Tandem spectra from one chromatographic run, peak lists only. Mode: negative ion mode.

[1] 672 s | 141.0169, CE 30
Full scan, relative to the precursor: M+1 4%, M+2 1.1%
59.014;100 | 60.017;3

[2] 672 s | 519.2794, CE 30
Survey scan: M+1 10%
57.035;3 | 59.014;13 | 61.988;19 | 68.996;35 | 97.066;4 | 112.986;100 | 113.061;3 | 192.959;5 | 217.003;4 | 459.328;5

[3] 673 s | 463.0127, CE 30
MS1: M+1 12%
59.014;26 | 61.988;17 | 97.066;2 | 174.992;6 | 217.003;100 | 218.006;7 | 297.152;3 | 299.006;6 | 299.259;2

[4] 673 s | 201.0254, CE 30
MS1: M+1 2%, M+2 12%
59.014;100 | 60.017;2 | 87.009;2 | 125.097;3 | 157.035;9 | 159.015;5 | 174.992;4 | 199.170;8 | 201.025;18

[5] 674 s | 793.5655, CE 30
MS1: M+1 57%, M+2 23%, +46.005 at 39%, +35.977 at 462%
59.014;10 | 61.988;15 | 255.233;5 | 281.248;5 | 447.242;7 | 448.244;3 | 465.253;100 | 466.255;31 | 467.254;5 | 793.569;10

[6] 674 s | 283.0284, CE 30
59.014;55 | 118.969;6 | 124.991;9 | 157.035;8 | 201.025;100 | 202.027;22 | 202.987;11 | 203.023;6 | 217.003;10 | 281.249;21

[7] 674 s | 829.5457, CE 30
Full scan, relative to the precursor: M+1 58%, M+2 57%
61.988;3 | 68.996;35 | 112.986;100 | 465.253;11 | 466.254;3 | 793.569;3 | 794.571;2

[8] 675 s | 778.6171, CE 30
59.014;38 | 60.017;2 | 61.988;100 | 387.276;2 | 388.278;3 | 716.594;12 | 717.593;11 | 718.593;4

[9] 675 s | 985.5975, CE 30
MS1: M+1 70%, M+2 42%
112.986;8 | 268.943;10 | 269.250;10 | 507.208;11 | 581.226;8 | 597.260;21 | 598.259;10 | 925.576;100 | 926.578;83 | 927.576;16

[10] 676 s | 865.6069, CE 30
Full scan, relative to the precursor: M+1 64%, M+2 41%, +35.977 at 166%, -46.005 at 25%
61.988;43 | 282.995;11 | 447.243;12 | 521.261;28 | 522.262;10 | 537.292;100 | 538.294;43 | 775.559;25 | 776.560;18 | 865.609;22

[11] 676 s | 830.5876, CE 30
61.988;2 | 68.996;37 | 112.986;100 | 465.252;5

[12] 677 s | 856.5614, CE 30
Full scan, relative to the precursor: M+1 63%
61.988;100 | 112.986;3 | 139.007;6 | 141.017;25 | 465.253;19 | 466.255;25 | 467.253;17 | 468.253;4 | 794.571;5 | 795.570;4

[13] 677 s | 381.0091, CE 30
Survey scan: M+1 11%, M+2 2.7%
59.014;18 | 61.988;7 | 174.992;12 | 217.003;100 | 218.006;7 | 283.264;9 | 284.268;3 | 297.153;5 | 299.259;6

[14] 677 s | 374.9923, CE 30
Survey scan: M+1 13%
59.014;42 | 61.988;6 | 87.009;4 | 143.071;3 | 174.992;20 | 217.003;100 | 218.006;8 | 293.178;2 | 314.873;3 | 374.991;3

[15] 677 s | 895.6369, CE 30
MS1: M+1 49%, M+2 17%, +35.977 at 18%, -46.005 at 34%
447.242;4 | 465.253;79 | 466.255;27 | 467.254;4 | 507.300;100 | 508.302;38 | 775.560;6 | 835.617;31 | 836.617;22 | 837.618;5

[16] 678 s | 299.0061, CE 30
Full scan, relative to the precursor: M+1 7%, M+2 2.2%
59.014;58 | 174.992;23 | 217.003;100 | 218.006;7 | 297.153;18 | 297.243;6

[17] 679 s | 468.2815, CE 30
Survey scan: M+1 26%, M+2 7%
59.014;62 | 60.017;4 | 61.988;100 | 141.017;3 | 311.168;3 | 406.287;6 | 407.287;5

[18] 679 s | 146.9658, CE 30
59.014;4 | 61.988;100

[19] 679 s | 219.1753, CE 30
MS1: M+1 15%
59.014;82 | 60.017;10 | 61.018;2 | 61.988;37 | 174.992;31 | 175.996;10 | 178.985;5 | 217.003;16 | 219.175;100

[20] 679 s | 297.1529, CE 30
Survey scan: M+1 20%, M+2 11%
59.014;44 | 154.947;3 | 174.992;23 | 183.012;5 | 217.003;100 | 297.153;63

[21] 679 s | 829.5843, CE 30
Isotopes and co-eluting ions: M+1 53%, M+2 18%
61.988;2 | 68.996;37 | 112.986;100

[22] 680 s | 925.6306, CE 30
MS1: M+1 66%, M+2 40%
282.995;9 | 447.241;8 | 521.261;23 | 522.263;9 | 537.292;100 | 538.294;41 | 775.559;19 | 776.560;12 | 865.609;27 | 866.611;22

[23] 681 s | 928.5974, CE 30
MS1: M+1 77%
522.262;23 | 537.292;58 | 538.294;100 | 539.292;74 | 540.293;26 | 776.561;25 | 777.560;23 | 866.611;40 | 867.610;40 | 868.609;21

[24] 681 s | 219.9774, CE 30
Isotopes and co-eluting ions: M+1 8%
59.014;81 | 60.017;13 | 61.018;8 | 61.988;100 | 174.992;9 | 175.996;13 | 176.987;2 | 178.985;16 | 218.006;11 | 219.978;4

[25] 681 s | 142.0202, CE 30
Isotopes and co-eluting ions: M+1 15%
59.014;100 | 60.017;3

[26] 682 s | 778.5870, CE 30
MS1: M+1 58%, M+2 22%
59.014;35 | 61.988;100 | 387.275;2 | 388.279;2 | 716.593;10 | 717.593;11 | 718.595;4

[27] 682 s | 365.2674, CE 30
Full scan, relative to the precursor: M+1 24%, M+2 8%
59.013;28 | 61.988;13 | 118.969;6 | 201.025;17 | 202.987;11 | 217.003;12 | 227.201;15 | 283.264;100 | 284.267;22 | 365.268;20

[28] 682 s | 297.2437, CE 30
59.014;40 | 174.992;22 | 183.012;5 | 217.003;100 | 297.243;16

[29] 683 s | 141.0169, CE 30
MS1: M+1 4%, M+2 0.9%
59.014;100 | 60.017;2

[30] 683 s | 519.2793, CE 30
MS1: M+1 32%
57.034;2 | 59.014;9 | 61.988;18 | 68.996;34 | 97.066;3 | 112.986;100 | 113.061;2 | 192.959;5 | 217.003;4 | 459.328;3

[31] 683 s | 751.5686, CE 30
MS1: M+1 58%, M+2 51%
59.014;40 | 61.988;100 | 91.915;9 | 91.920;6 | 124.991;14 | 303.234;6 | 305.238;7 | 332.000;6 | 442.102;7 | 573.103;7

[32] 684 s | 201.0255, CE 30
59.014;100 | 87.009;3 | 125.097;5 | 155.108;2 | 157.035;7 | 159.015;5 | 174.992;3 | 199.170;8 | 201.025;19

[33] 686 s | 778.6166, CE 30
59.014;35 | 61.988;100 | 387.276;2 | 388.278;2 | 716.594;10 | 717.592;10 | 718.594;4

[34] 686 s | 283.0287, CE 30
59.014;59 | 116.972;8 | 124.991;16 | 157.036;7 | 199.171;7 | 201.025;100 | 202.027;19 | 202.986;8 | 239.201;7 | 281.249;23

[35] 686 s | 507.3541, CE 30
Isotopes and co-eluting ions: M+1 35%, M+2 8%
59.014;100 | 61.988;19 | 405.286;9 | 406.289;3 | 447.333;9 | 448.336;3

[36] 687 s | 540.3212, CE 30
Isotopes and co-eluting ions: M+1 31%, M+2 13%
59.014;70 | 60.017;4 | 61.988;100 | 112.985;4 | 217.003;19 | 374.991;8 | 389.252;3 | 478.328;8 | 479.327;7 | 480.322;2

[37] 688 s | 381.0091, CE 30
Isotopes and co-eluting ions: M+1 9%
59.014;16 | 61.988;9 | 174.992;12 | 217.003;100 | 218.006;7 | 241.217;3 | 283.264;8 | 284.267;2 | 297.153;6 | 299.259;7

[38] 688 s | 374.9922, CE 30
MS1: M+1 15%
59.014;47 | 61.988;9 | 87.009;5 | 143.071;3 | 174.992;19 | 217.003;100 | 218.006;7 | 236.106;3 | 293.177;3 | 374.992;3

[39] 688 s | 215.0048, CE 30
59.014;100 | 154.947;13 | 172.958;3 | 174.992;50 | 213.150;5 | 213.186;4 | 215.009;2

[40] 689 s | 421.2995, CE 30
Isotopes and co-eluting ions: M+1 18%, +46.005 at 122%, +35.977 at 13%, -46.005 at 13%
59.014;19 | 61.988;31 | 80.965;9 | 97.066;4 | 113.061;4 | 255.233;9 | 283.264;100 | 284.268;21 | 339.199;44 | 340.203;10

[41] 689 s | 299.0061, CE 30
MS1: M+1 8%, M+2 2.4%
59.014;53 | 174.992;22 | 183.012;2 | 217.003;100 | 218.006;7 | 297.153;26 | 297.244;8 | 297.280;2

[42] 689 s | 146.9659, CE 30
59.014;4 | 61.988;100

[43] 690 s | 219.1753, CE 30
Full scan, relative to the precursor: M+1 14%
59.014;81 | 60.017;9 | 61.018;2 | 61.988;41 | 174.992;28 | 175.996;9 | 176.997;2 | 178.985;5 | 217.003;14 | 219.175;100

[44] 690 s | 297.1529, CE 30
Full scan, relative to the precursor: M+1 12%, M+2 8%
59.014;40 | 154.947;2 | 174.992;23 | 183.012;6 | 217.003;100 | 297.153;86

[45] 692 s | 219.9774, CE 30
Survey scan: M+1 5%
59.014;78 | 60.017;13 | 61.018;6 | 61.988;100 | 174.993;8 | 175.996;11 | 176.998;3 | 178.985;19 | 218.006;11 | 219.978;5

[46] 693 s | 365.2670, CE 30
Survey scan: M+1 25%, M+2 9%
59.013;27 | 61.987;15 | 118.969;6 | 201.025;21 | 202.987;11 | 217.003;9 | 227.201;17 | 283.264;100 | 284.267;22 | 365.268;20

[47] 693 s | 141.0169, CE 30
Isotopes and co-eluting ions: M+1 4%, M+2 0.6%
59.014;100 | 60.017;3

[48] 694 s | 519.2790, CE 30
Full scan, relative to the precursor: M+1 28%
59.014;8 | 61.988;18 | 68.996;34 | 97.066;3 | 112.986;100 | 113.061;2 | 192.959;4 | 217.003;3 | 459.329;3

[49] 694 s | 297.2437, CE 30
59.014;40 | 174.992;21 | 183.012;6 | 217.003;100 | 297.243;22

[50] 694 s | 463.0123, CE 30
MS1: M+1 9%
57.035;3 | 59.014;29 | 61.988;30 | 97.066;3 | 174.992;7 | 217.003;100 | 218.006;7 | 283.264;3 | 297.153;3 | 299.006;7

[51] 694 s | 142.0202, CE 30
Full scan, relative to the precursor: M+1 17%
59.014;100 | 60.017;3

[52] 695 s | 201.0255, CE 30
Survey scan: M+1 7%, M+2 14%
59.014;100 | 60.017;2 | 87.009;3 | 125.097;4 | 155.108;2 | 157.035;8 | 159.015;5 | 174.993;2 | 199.170;9 | 201.025;19

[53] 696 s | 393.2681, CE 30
59.014;19 | 61.988;37 | 255.198;4 | 255.233;95 | 256.237;17 | 311.168;100 | 312.172;24 | 312.972;10 | 325.183;4 | 352.972;4

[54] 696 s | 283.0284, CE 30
59.014;55 | 118.969;9 | 124.991;11 | 201.025;100 | 202.027;17 | 202.988;7 | 217.003;8 | 239.202;9 | 281.249;22

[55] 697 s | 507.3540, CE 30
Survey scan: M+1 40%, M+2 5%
59.014;100 | 61.988;20 | 405.286;8 | 406.289;3 | 447.333;7 | 448.337;3

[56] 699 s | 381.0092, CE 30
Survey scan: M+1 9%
59.014;18 | 61.988;10 | 174.992;11 | 217.003;100 | 218.006;8 | 241.217;3 | 283.264;6 | 284.268;2 | 297.153;8 | 299.259;8

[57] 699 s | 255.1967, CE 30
59.014;9 | 87.009;10 | 97.066;6 | 154.947;20 | 171.139;6 | 172.958;11 | 196.994;10 | 253.218;10 | 255.197;100

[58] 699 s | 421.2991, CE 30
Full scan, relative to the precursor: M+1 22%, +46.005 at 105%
59.014;23 | 61.988;34 | 80.965;7 | 97.066;4 | 113.061;4 | 255.233;7 | 283.264;100 | 284.268;20 | 339.200;43 | 340.203;11

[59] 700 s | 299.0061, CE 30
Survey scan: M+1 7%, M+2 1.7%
59.014;53 | 174.992;24 | 183.012;3 | 217.003;100 | 218.006;8 | 297.153;28 | 297.243;11 | 297.280;3

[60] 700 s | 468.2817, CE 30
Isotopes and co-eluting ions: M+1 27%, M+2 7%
59.014;53 | 60.017;3 | 61.988;100 | 141.017;5 | 311.169;4 | 406.288;6 | 407.286;5

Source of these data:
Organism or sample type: Homo sapiens
Acquired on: Thermo Q Exactive Orbitrap
Study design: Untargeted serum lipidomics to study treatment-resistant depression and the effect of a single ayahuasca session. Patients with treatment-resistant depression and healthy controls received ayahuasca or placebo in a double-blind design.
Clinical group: healthy control
Material: blood serum
Sample: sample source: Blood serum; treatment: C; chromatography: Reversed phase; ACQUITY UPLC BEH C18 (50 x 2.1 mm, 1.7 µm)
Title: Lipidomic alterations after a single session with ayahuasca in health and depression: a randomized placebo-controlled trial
